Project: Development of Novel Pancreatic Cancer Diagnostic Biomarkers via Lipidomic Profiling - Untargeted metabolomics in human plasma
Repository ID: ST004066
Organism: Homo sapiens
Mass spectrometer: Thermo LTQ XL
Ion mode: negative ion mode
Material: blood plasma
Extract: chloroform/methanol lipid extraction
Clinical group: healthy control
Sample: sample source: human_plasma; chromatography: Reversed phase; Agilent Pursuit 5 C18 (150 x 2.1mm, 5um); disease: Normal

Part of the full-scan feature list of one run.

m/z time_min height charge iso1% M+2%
855.7 9.08 2.4e4 - - -
159.1 9.21 4.4e4 - - -
341.3 9.24 2.2e4 - - -
173.1 9.25 1.2e5 - - -
157.0 9.49 2.7e4 - - -
215.2 9.59 4.9e4 - - -
201.1 9.70 6.6e4 - - -
243.2 9.72 5.6e4 - - -
243.2 9.79 5.7e4 - - -
327.3 9.79 3.0e4 - - -
215.2 9.81 4.7e4 - - -
215.2 10.02 4.6e4 - - -
243.2 10.03 5.2e4 - - -
249.0 10.07 5.2e4 - - -
181.0 10.08 7.4e4 - - -
103.0 10.08 6.3e4 - - -
130.0 10.08 5.2e4 - - -
175.0 10.08 3.8e4 - - -
201.1 10.09 7.0e4 - - -
243.2 10.09 6.1e4 - - -
139.0 10.09 3.3e4 - - -
215.2 10.22 4.7e4 - - -
243.2 10.26 5.0e4 - - -
159.1 10.26 3.4e4 - - -
857.7 10.35 3.6e4 - - -
831.7 10.35 2.7e4 - - -
91.0 10.35 2.2e4 - - -
215.2 10.47 4.1e4 - - -
201.1 10.60 5.7e4 - - -
243.2 10.60 5.1e4 - - -
341.3 10.60 2.2e4 - - -
656.6 10.76 2.8e4 - - -
666.6 10.76 2.5e4 - - -
682.6 10.81 2.6e4 - - -
243.2 10.93 5.2e4 - - -
159.0 10.93 3.5e4 - - -
238.9 11.18 3.1e4 - - -
243.2 11.30 5.5e4 - - -
201.1 11.34 5.6e4 - - -
243.2 11.34 5.1e4 - - -
187.1 11.46 4.2e4 - - -
159.1 11.46 3.2e4 - - -
257.2 11.47 5.4e4 - - -
313.3 11.47 3.6e4 - - -
293.2 11.47 3.2e4 - - -
215.2 11.51 4.8e4 - - -
243.2 11.52 5.8e4 - - -
271.2 11.52 4.7e4 - - -
243.2 11.74 5.0e4 - - -
670.6 11.75 5.4e4 - - -
105.0 11.75 3.1e4 - - -
170.9 11.75 2.8e4 - - -
187.1 11.86 5.3e4 - - -
327.3 11.87 2.3e4 - - -
238.9 12.12 4.2e4 - - -
139.0 12.12 3.4e4 - - -
170.9 12.12 2.9e4 - - -
119.9 12.12 2.8e4 - - -
293.2 12.15 2.5e4 - - -
187.1 12.39 6.2e4 - - -
243.2 12.39 5.4e4 - - -
159.1 12.39 3.9e4 - - -
327.3 12.39 2.9e4 - - -
201.1 12.47 6.1e4 - - -
215.2 12.47 4.6e4 - - -
293.2 12.47 2.9e4 - - -
201.1 12.57 5.2e4 - - -
243.2 12.62 4.9e4 - - -
201.1 12.63 5.4e4 - - -
170.9 12.85 2.2e4 - - -
684.6 12.89 4.1e4 - - -
694.6 12.89 3.2e4 - - -
187.1 13.02 4.4e4 - - -
187.1 13.25 5.2e4 - - -
159.1 13.25 2.8e4 - - -
227.0 13.56 2.4e4 - - -
243.2 13.82 4.9e4 - - -
243.2 14.06 4.4e4 - - -
187.1 14.52 5.7e4 - - -
243.2 14.52 4.6e4 - - -
169.0 14.52 3.5e4 - - -
316.9 14.61 3.0e4 - - -
313.3 14.63 3.0e4 - - -
243.2 14.82 4.7e4 - - -
243.2 15.06 4.1e4 - - -
316.9 15.21 2.9e4 - - -
243.2 15.33 3.7e4 - - -
316.9 15.57 2.7e4 - - -
243.2 15.60 4.1e4 - - -
243.1 15.67 4.4e4 - - -
243.2 15.87 3.9e4 - - -
243.2 16.10 4.1e4 - - -
316.9 16.10 2.9e4 - - -
313.3 16.10 2.7e4 - - -
243.2 16.29 4.2e4 - - -
313.3 16.53 2.5e4 - - -
316.9 16.53 2.4e4 - - -
119.9 17.03 7.7e4 - - -
139.0 17.03 4.5e4 - - -
229.2 17.03 3.4e4 - - -
121.9 17.05 2.6e4 - - -
62.0 17.10 2.6e4 - - -
147.0 17.11 1.7e5 - - -
138.0 17.16 2.5e4 - - -
94.9 17.25 3.1e4 - - -
92.9 17.28 3.3e4 - - -
238.9 17.37 1.5e5 - - -
170.9 17.37 9.6e4 - - -
306.9 17.37 9.2e4 - - -
249.0 17.38 2.8e5 - - -
316.9 17.38 1.3e5 - - -
105.0 17.38 8.5e4 - - -
240.9 17.38 5.1e4 - - -
362.9 17.40 7.3e4 - - -
227.0 17.44 2.8e5 - - -
216.9 17.44 1.2e5 - - -
310.9 17.44 1.1e5 - - -
295.0 17.44 1.1e5 - - -
284.9 17.44 6.1e4 - - -
159.0 17.47 4.2e5 - - -
288.9 17.47 1.4e5 - - -
273.0 17.47 8.1e4 - - -
160.9 17.47 6.6e4 - - -
148.9 17.48 1.6e5 - - -
304.9 17.48 8.0e4 - - -
278.9 17.48 7.7e4 - - -
150.9 17.48 6.6e4 - - -
166.9 17.49 7.7e4 - - -
191.9 17.49 6.1e4 - - -
300.9 17.49 5.6e4 - - -
170.9 17.56 7.3e4 - - -
91.0 17.69 4.3e5 - - -
154.9 17.69 6.9e4 - - -
155.0 17.70 4.6e4 - - -
147.0 17.80 1.7e5 - - -
119.9 17.80 1.6e5 - - -
94.9 17.80 1.0e5 - - -
92.9 17.81 8.6e4 - - -
91.0 18.00 1.3e6 - - -
97.0 18.03 8.2e4 - - -
91.0 18.34 6.5e5 - - -
166.9 18.50 5.8e4 - - -
91.0 18.61 5.5e5 - - -
316.9 18.64 6.4e4 - - -
91.0 18.78 1.0e6 - - -
91.0 18.93 1.0e6 - - -
91.0 19.06 9.2e5 - - -
91.0 19.15 1.4e6 - - -
132.9 19.24 6.7e4 - - -
91.0 19.39 9.5e5 - - -
91.0 19.64 1.8e6 - - -
